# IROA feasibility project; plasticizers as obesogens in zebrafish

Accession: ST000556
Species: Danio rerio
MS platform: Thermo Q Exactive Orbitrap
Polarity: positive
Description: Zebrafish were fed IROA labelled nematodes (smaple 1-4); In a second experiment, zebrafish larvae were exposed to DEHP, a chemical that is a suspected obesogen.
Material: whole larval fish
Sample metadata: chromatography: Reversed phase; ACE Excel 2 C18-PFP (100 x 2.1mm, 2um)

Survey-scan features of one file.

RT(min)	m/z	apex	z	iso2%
0.06	144.982	5.6e6	-	-
0.06	146.980	2.5e6	-	-
0.06	286.891	7.2e5	-	-
0.06	285.893	4.7e5	-	-
0.06	103.955	4.0e5	-	-
0.06	140.057	3.2e5	-	-
0.06	434.230	1.1e7	1	6
0.06	338.341	5.3e6	1	3
0.06	74.097	1.9e6	-	-
0.06	172.956	1.6e6	-	-
0.06	200.995	1.1e6	-	-
0.06	217.146	1.1e6	2	-
0.06	163.990	1.0e6	-	-
0.06	247.166	6.8e5	-	-
0.06	88.076	4.8e5	-	-
0.06	420.763	3.5e5	2	-
0.06	205.017	3.2e5	-	-
0.06	101.071	2.0e6	-	-
0.06	124.087	1.1e6	-	-
0.06	166.097	4.7e5	-	-
0.06	242.283	4.7e5	-	-
0.07	110.020	2.2e8	-	-
0.07	98.512	2.1e8	-	-
0.07	89.507	6.8e7	-	-
0.07	111.020	3.7e7	-	-
0.07	110.521	2.2e7	1	6
0.07	109.522	2.0e7	-	-
0.07	112.018	1.6e7	-	-
0.07	109.023	1.4e7	-	-
0.07	89.008	6.5e6	-	-
0.07	90.507	4.6e6	-	-
0.07	88.509	4.4e6	-	-
0.07	90.009	3.2e6	-	-
0.07	287.887	2.8e6	-	-
0.07	113.017	2.2e6	-	-
0.07	91.505	1.9e6	-	-
0.07	111.519	1.7e6	-	-
0.07	186.980	1.6e6	1	19
0.07	100.011	1.2e6	-	-
0.07	138.995	1.2e6	-	-
0.07	148.474	1.1e6	-	-
0.07	117.028	6.9e5	-	-
0.07	104.107	6.6e5	-	-
0.07	131.533	5.0e5	-	-
0.07	117.138	4.1e5	-	-
0.07	147.976	3.6e5	-	-
0.07	91.008	3.5e5	-	-
0.07	127.961	3.5e5	-	-
0.07	132.531	3.2e5	-	-
0.07	185.981	3.1e5	-	-
0.07	182.984	5.0e7	1	9
0.07	141.958	3.6e7	1	3
0.07	98.014	2.3e7	-	-
0.07	99.512	1.6e7	-	-
0.07	113.963	1.5e7	1	3
0.07	97.515	1.5e7	-	-
0.07	99.013	1.4e7	1	2
0.07	102.034	1.1e7	-	-
0.07	77.999	8.4e6	-	-
0.07	154.990	6.1e6	-	-
0.07	100.510	6.0e6	-	-
0.07	181.988	5.1e6	-	-
0.07	140.961	4.9e6	-	-
0.07	81.521	4.9e6	-	-
0.07	159.969	4.1e6	1	-
0.07	180.989	3.2e6	-	-
0.07	87.004	2.9e6	-	-
0.07	167.012	2.6e6	-	-
0.07	139.963	2.3e6	-	-
0.07	112.967	2.1e6	-	-
0.07	91.027	1.2e6	-	-
0.07	101.509	8.9e5	-	-
0.07	108.518	8.4e5	-	-
0.07	77.500	8.1e5	-	-
0.07	131.974	7.8e5	-	-
0.07	139.988	7.5e5	-	-
0.07	136.966	7.1e5	-	-
0.07	105.520	6.6e5	-	-
0.07	77.001	5.8e5	-	-
0.07	224.011	5.7e5	-	-
0.07	78.999	5.5e5	-	-
0.07	157.479	5.4e5	-	-
0.07	145.954	5.3e5	-	-
0.07	107.517	5.2e5	-	-
0.07	100.932	5.1e5	-	-
0.07	158.972	5.0e5	-	-
0.07	82.537	4.9e5	-	-
0.07	152.994	4.8e5	-	-
0.07	86.506	4.4e5	-	-
0.07	271.915	4.3e5	-	-
0.07	153.993	4.3e5	-	-
0.07	122.964	4.3e5	-	-
0.07	305.898	4.2e5	-	-
0.07	142.977	4.1e5	-	-
0.07	137.988	4.1e5	-	-
0.07	163.490	3.9e5	-	-
0.07	114.964	3.4e5	-	-
0.07	193.929	3.2e5	-	-
0.07	162.998	6.1e5	-	-
0.07	119.013	3.5e5	-	-
